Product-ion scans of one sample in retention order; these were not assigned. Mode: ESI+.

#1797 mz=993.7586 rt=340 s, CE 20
109.1015 (11), 193.1836 (3), 201.1727 (6), 239.2370 (6), 280.2622 (3), 304.2634 (99), 305.2660 (44), 306.2838 (94), 307.2783 (10), 551.8735 (6), 573.4890 (63), 574.4858 (41), 575.5042 (100), 576.5094 (42), 576.5471 (6), 577.5079 (19), 599.4968 (5), 600.4938 (5), 976.7342 (4), 977.7677 (8)

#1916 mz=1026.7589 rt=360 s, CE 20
337.2721 (11), 426.2181 (8), 426.2370 (6), 429.2413 (5), 575.5032 (100), 576.5048 (37), 577.5198 (6), 600.5023 (6), 623.4868 (3), 1026.7527 (11)

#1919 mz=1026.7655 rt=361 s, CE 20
337.2654 (12), 337.2918 (4), 426.2322 (4), 575.5034 (100), 576.5093 (36), 577.5048 (6), 599.5007 (3), 1026.7661 (5)

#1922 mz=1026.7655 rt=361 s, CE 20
337.2706 (7), 575.5023 (100), 576.5039 (37), 577.5139 (7), 599.5013 (4)

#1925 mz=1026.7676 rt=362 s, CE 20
337.2677 (8), 575.5031 (100), 576.5072 (40), 577.5120 (8), 599.4965 (5)

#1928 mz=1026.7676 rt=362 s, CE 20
337.2787 (4), 575.5020 (100), 576.5030 (48), 577.4902 (5), 599.4938 (3)

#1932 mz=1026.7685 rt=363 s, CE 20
263.2332 (3), 337.2756 (7), 575.5037 (100), 576.5050 (37), 577.5074 (5), 599.4955 (4)

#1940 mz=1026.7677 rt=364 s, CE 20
575.5023 (100), 576.5028 (48), 577.5075 (7)

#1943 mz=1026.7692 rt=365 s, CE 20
337.2714 (5), 575.5052 (100), 576.5022 (40), 577.5131 (7), 599.5087 (3)

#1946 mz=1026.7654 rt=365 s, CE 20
575.5018 (100), 576.5049 (34), 577.5155 (4)

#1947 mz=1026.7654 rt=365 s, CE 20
575.5046 (100), 576.5007 (45), 577.4557 (4), 577.5150 (8)

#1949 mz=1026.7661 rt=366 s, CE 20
575.5049 (100), 576.5037 (34), 576.5305 (18), 577.5009 (5), 577.5199 (7), 599.4999 (6), 600.4689 (4), 971.7299 (5)

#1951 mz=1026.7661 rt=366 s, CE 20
337.2707 (4), 575.5002 (100), 576.5114 (43), 577.5121 (7)

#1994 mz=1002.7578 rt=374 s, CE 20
313.2725 (6), 426.2247 (7), 428.2596 (10), 429.2559 (6), 551.5013 (100), 552.4941 (20), 552.5175 (26), 553.5062 (6), 575.4962 (58), 576.4885 (20), 576.5095 (12), 577.5126 (6), 580.5222 (5), 597.4861 (8), 598.4816 (3), 599.5037 (6), 696.4664 (4), 697.4780 (4), 1002.7433 (35)

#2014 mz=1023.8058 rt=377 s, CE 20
198.0875 (8), 306.2757 (96), 307.2872 (5), 308.2844 (40), 308.2975 (84), 309.2967 (16), 310.3077 (4), 420.7243 (8), 601.4749 (19), 601.5151 (100), 601.6032 (14), 601.6611 (6), 602.5202 (44), 602.5508 (11), 603.5118 (44), 603.5447 (49), 604.5339 (32), 604.5653 (14), 605.5452 (4), 965.1444 (6), 1006.7624 (9), 1007.7578 (10)

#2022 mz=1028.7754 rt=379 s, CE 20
239.2435 (4), 337.2691 (4), 339.2815 (5), 426.2428 (6), 428.2570 (3), 575.4947 (36), 575.5212 (29), 575.5797 (4), 576.5044 (27), 577.5171 (100), 578.0834 (9), 578.5161 (31), 578.5492 (12), 579.5179 (6), 596.1523 (5), 601.5312 (5), 625.5237 (4), 723.4865 (4), 995.7720 (4), 1028.7660 (9)

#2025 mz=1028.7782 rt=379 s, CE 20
337.2747 (3), 340.2984 (3), 426.2380 (9), 575.4982 (55), 575.5263 (18), 576.5054 (32), 577.5122 (100), 577.5381 (25), 578.5129 (18), 578.5399 (15), 579.5424 (3), 580.7152 (4), 601.4914 (3), 601.5239 (4), 625.5109 (4)

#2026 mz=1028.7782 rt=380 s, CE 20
337.2825 (5), 575.4831 (26), 575.5040 (78), 576.5028 (38), 577.5156 (100), 578.5190 (32), 579.5364 (7), 601.5013 (8), 602.5341 (5), 625.5042 (5)

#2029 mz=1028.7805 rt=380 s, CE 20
337.2756 (5), 339.2883 (7), 426.2282 (11), 426.2477 (5), 575.5018 (83), 576.4963 (34), 576.5237 (13), 577.5175 (100), 578.5199 (47), 579.5131 (9), 601.4916 (3), 602.5154 (4), 738.4821 (4), 935.7386 (3)

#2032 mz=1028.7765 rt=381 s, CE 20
337.2826 (6), 426.2364 (4), 440.4156 (4), 567.5568 (7), 575.5040 (86), 576.5090 (35), 577.5183 (100), 578.5041 (12), 578.5339 (31), 578.7280 (3), 579.5359 (4), 601.5381 (4), 1028.7876 (3)

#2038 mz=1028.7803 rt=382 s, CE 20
121.0960 (10), 125.1332 (3), 239.2337 (3), 402.2843 (4), 575.5044 (71), 576.4709 (6), 576.5152 (28), 576.5642 (4), 577.5164 (100), 578.5048 (12), 578.5293 (12), 592.5084 (4), 601.5131 (8), 1028.7936 (4)

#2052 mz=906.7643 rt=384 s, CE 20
147.1227 (11), 148.1256 (13), 165.0792 (7), 176.1632 (11), 243.2299 (10), 261.1976 (16), 279.2298 (32), 337.2729 (13), 338.2701 (7), 371.7498 (15), 438.5020 (8), 455.9106 (8), 492.3599 (39), 532.4036 (7), 573.4863 (10), 575.4938 (100), 576.4955 (57), 576.5266 (41), 577.5196 (10), 591.4939 (98), 592.4891 (11), 592.5164 (22), 609.5084 (12), 610.4993 (12), 611.4691 (10), 615.4533 (9), 615.4979 (93), 616.5068 (26), 633.5217 (21), 634.5180 (11), 791.1904 (8), 869.7146 (27), 871.6711 (51), 871.7121 (95), 871.7623 (21), 873.7084 (17)

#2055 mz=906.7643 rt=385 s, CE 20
109.1079 (10), 149.1340 (16), 176.1526 (46), 243.2107 (10), 262.2220 (8), 276.7639 (12), 279.2308 (48), 280.2377 (18), 280.2515 (8), 313.2710 (12), 313.2912 (25), 337.2836 (8), 338.2966 (12), 353.2858 (11), 408.6697 (20), 575.4540 (8), 575.4930 (100), 575.5212 (68), 576.5031 (96), 577.5003 (33), 591.4808 (53), 591.5095 (94), 591.5386 (44), 592.4743 (17), 592.5123 (29), 609.5010 (14), 615.4877 (45), 615.5162 (26), 616.4995 (10), 617.4828 (10), 633.5118 (14), 634.4969 (12), 853.7346 (13), 871.7344 (73), 872.7469 (69), 890.7480 (10)

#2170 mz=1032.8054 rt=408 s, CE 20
109.0268 (20), 123.1173 (15), 127.0355 (26), 133.1026 (10), 145.0504 (13), 163.1465 (25), 175.1510 (16), 237.2146 (10), 239.2385 (35), 243.2167 (13), 261.2210 (24), 263.2448 (17), 311.2513 (31), 317.3016 (11), 334.2440 (12), 335.2560 (89), 336.2628 (15), 337.2759 (74), 338.2711 (10), 339.2789 (32), 341.2596 (9), 366.2235 (9), 383.2704 (30), 383.2868 (18), 401.2896 (50), 403.2696 (24), 406.3159 (10), 519.3461 (10), 523.4617 (11), 597.4819 (33), 598.4832 (28), 615.4975 (100), 616.4830 (19), 616.5184 (44), 617.4962 (19), 998.8350 (13)

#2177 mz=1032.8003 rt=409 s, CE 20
109.1117 (25), 127.0385 (7), 135.1206 (7), 147.1253 (5), 161.1334 (12), 189.1635 (6), 239.2344 (27), 239.2457 (17), 240.2366 (4), 255.1826 (5), 260.2231 (30), 261.2248 (7), 261.2379 (13), 313.2847 (9), 319.2500 (18), 329.2666 (8), 335.1467 (5), 335.2557 (69), 336.2678 (14), 337.2499 (16), 337.2723 (66), 338.2712 (9), 383.2761 (25), 383.2886 (12), 401.2898 (49), 402.2973 (11), 562.0583 (5), 597.5041 (17), 598.3926 (9), 598.4915 (16), 599.4971 (13), 615.4950 (100), 616.4998 (34), 979.6084 (5), 998.7819 (18), 1032.7971 (74)

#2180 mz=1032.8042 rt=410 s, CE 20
133.1077 (8), 173.1315 (9), 239.2342 (23), 261.2209 (8), 263.2020 (18), 270.1714 (7), 306.2779 (7), 311.2690 (7), 314.2746 (7), 315.2560 (23), 335.2438 (32), 335.2584 (87), 336.2589 (25), 336.2714 (15), 337.2739 (100), 338.2747 (32), 339.2775 (10), 383.2531 (9), 383.2861 (16), 384.2808 (12), 401.2904 (73), 401.3107 (17), 402.2824 (7), 402.3033 (7), 453.3215 (12), 503.3674 (10), 504.3911 (11), 575.5033 (9), 597.4882 (45), 598.4951 (32), 615.4966 (71), 616.4853 (15), 616.5190 (25), 617.4933 (19), 997.8157 (10), 998.7443 (7)

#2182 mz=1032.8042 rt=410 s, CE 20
103.0388 (5), 127.0388 (9), 137.1404 (11), 149.1167 (9), 199.1543 (7), 215.1855 (5), 219.2141 (7), 239.2368 (26), 261.1990 (7), 261.2130 (16), 262.2123 (8), 263.2281 (7), 263.2412 (18), 275.2417 (6), 333.2330 (10), 335.2338 (9), 335.2589 (86), 336.2675 (17), 337.2761 (100), 338.2712 (16), 339.2842 (10), 369.3097 (9), 383.2781 (24), 401.2834 (45), 402.2867 (14), 575.4968 (8), 592.4966 (6), 597.4886 (52), 598.4764 (15), 599.5076 (6), 615.5004 (73), 616.4920 (37), 617.5164 (28), 912.0079 (5), 979.7351 (8), 999.7594 (35)

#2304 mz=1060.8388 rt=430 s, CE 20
119.0861 (5), 179.1907 (7), 261.2203 (5), 263.2250 (7), 263.2409 (16), 306.2600 (11), 306.2791 (11), 317.2436 (6), 337.2709 (100), 338.2757 (19), 339.2880 (49), 340.2917 (14), 371.2616 (7), 383.2858 (8), 389.2654 (14), 407.2767 (7), 409.3011 (10), 410.4156 (5), 425.2699 (19), 425.2963 (5), 427.2985 (19), 545.5177 (5), 599.5065 (17), 600.4764 (8), 601.5031 (25), 601.5272 (30), 602.5095 (10), 602.5339 (10), 603.9781 (14), 617.5189 (18), 618.5193 (7), 619.5188 (14), 619.5482 (11), 659.5785 (10), 659.6115 (6), 1060.8385 (68)

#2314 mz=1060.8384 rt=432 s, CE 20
147.1226 (5), 155.1460 (7), 161.1250 (5), 243.1983 (11), 246.2304 (5), 261.2194 (8), 263.2329 (9), 265.2439 (6), 265.2587 (7), 270.1598 (10), 335.2436 (10), 337.2716 (100), 337.2829 (36), 338.2694 (15), 338.2853 (15), 339.2930 (85), 340.2877 (8), 340.3001 (17), 389.2634 (5), 409.2997 (9), 410.3055 (5), 425.2848 (17), 427.3086 (11), 599.4915 (9), 599.5236 (13), 601.5139 (55), 601.5500 (16), 602.5240 (19), 617.4893 (14), 617.5184 (60), 618.5284 (6), 619.5350 (11), 620.5197 (15), 620.5590 (5), 659.5941 (5), 1025.8207 (40)

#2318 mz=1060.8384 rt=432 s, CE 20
123.1180 (8), 149.1376 (13), 205.1406 (10), 263.2328 (13), 263.2462 (5), 265.2451 (11), 289.2346 (10), 305.2686 (11), 306.2854 (10), 333.2348 (8), 337.2747 (100), 338.2674 (29), 338.2844 (11), 339.2739 (17), 339.2898 (80), 340.2969 (7), 391.2846 (7), 392.2746 (6), 407.2774 (9), 409.3003 (6), 425.2917 (13), 599.4996 (36), 600.5022 (6), 601.5181 (58), 602.5248 (14), 603.5524 (7), 606.1200 (9), 617.5059 (15), 617.5411 (11), 618.4995 (11), 618.5249 (28), 619.5311 (28), 620.5245 (17), 659.5992 (17), 1026.7880 (8), 1060.8357 (78)

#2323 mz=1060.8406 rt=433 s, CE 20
122.1058 (5), 151.1561 (4), 169.1082 (9), 245.2227 (7), 263.2258 (5), 263.2381 (14), 264.2505 (9), 265.2444 (5), 289.2476 (5), 305.1539 (6), 306.2246 (35), 318.2514 (5), 329.2382 (6), 335.2575 (10), 337.2471 (5), 337.2775 (100), 338.2599 (7), 338.2861 (9), 339.2672 (12), 339.2916 (53), 340.3007 (16), 409.2826 (7), 425.2883 (9), 597.4952 (5), 599.5070 (14), 601.5175 (92), 601.5876 (4), 602.5261 (16), 603.5307 (5), 617.5063 (23), 617.5435 (8), 619.5215 (42), 619.5500 (9), 620.5291 (15), 659.6074 (5), 1060.8354 (94)

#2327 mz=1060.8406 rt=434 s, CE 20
137.1277 (10), 223.1758 (8), 259.1293 (8), 261.2232 (17), 263.2285 (13), 263.2394 (6), 265.2448 (13), 268.1454 (14), 287.1725 (9), 303.1776 (7), 333.2486 (14), 335.2608 (16), 337.2753 (100), 338.2833 (15), 339.2866 (67), 340.2828 (9), 373.2510 (7), 408.2942 (14), 409.2739 (39), 409.3024 (10), 413.2653 (27), 427.3151 (30), 527.4780 (11), 599.4962 (15), 600.5037 (10), 601.4852 (37), 601.5104 (33), 601.5325 (10), 602.5188 (39), 603.5121 (11), 616.5112 (9), 617.5093 (23), 618.5356 (6), 619.5414 (11), 654.5328 (8), 1060.8497 (41)

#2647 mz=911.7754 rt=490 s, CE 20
287.2343 (25), 313.2791 (20), 597.5016 (20), 613.4985 (19), 614.5248 (20), 638.5330 (23), 782.9973 (39), 877.7352 (19), 911.7739 (100)

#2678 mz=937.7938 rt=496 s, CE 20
263.2332 (29), 374.1922 (28), 597.4629 (30), 748.1310 (32), 767.6612 (29), 879.7360 (62), 937.7851 (100)

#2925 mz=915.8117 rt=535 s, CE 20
508.7062 (16), 601.5635 (12), 615.5090 (13), 618.5443 (18), 879.7591 (13), 915.8028 (100)

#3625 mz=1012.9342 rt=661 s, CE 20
135.1163 (12), 183.1127 (5), 250.0449 (8), 263.2328 (11), 263.2509 (4), 337.2763 (5), 361.3643 (3), 453.4345 (3), 599.5051 (85), 600.5042 (31), 701.2042 (9), 713.6304 (5), 715.6454 (100), 715.6806 (45), 716.6232 (11), 716.6656 (58), 717.6697 (25), 718.6357 (4), 995.8998 (21), 996.8558 (3), 996.9234 (9), 1012.9402 (63)

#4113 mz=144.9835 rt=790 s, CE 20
105.9539 (100)

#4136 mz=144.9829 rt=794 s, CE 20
103.9644 (100)

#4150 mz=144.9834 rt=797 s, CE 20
133.8927 (100)

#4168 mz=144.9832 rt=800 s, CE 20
103.9572 (100)

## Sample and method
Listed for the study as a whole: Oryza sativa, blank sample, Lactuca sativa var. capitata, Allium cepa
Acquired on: Waters Xevo G2 Q-Tof
Sample: organism: Triticum aestivum; tissue: Endosperm; cultivar: Norin 61
Project: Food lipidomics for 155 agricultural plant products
